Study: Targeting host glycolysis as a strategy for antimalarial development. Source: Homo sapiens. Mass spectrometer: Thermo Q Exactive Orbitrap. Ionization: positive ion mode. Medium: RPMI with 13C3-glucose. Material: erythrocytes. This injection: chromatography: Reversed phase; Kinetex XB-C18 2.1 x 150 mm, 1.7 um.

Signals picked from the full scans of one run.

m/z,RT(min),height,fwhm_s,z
398.241,1.25,2.7e6,7,1
694.979,1.25,2.3e6,3,-
694.854,1.25,2.1e6,4,-
695.104,1.25,1.7e6,4,-
773.494,1.25,1.3e6,6,1
793.974,1.25,1.0e6,4,-
687.724,1.25,9.3e5,4,-
485.023,1.25,9.1e5,4,-
688.100,1.25,8.3e5,3,-
422.128,1.25,7.7e5,3,-
300.278,1.26,2.0e6,6,-
157.028,1.26,1.5e6,7,-
687.976,1.26,1.4e6,4,-
81.015,1.26,1.3e6,14,-
154.993,1.26,1.0e6,5,-
842.223,1.27,1.1e6,4,-
842.110,1.29,1.1e6,2,-
758.152,1.29,1.0e6,2,-
137.503,1.29,5.9e5,3,-
189.532,1.29,4.7e5,7,-
390.010,1.30,2.0e6,9,-
722.192,1.30,1.1e6,4,-
191.954,1.30,8.4e5,6,-
138.018,1.30,6.3e5,9,-
798.003,1.30,6.0e5,3,-
757.954,1.30,5.7e5,4,-
213.142,1.30,5.5e5,6,-
79.022,1.31,4.1e9,6,1
247.144,1.31,3.7e6,8,1
393.020,1.31,2.3e6,9,-
269.968,1.31,1.4e6,8,-
271.974,1.31,1.0e6,8,-
842.167,1.31,8.7e5,5,-
193.961,1.31,6.9e5,8,-
147.005,1.31,6.6e5,12,-
393.286,1.32,1.2e7,7,1
154.993,1.32,1.5e6,12,-
523.313,1.32,1.0e6,7,-
768.538,1.32,7.8e5,4,-
254.600,1.32,4.9e5,4,-
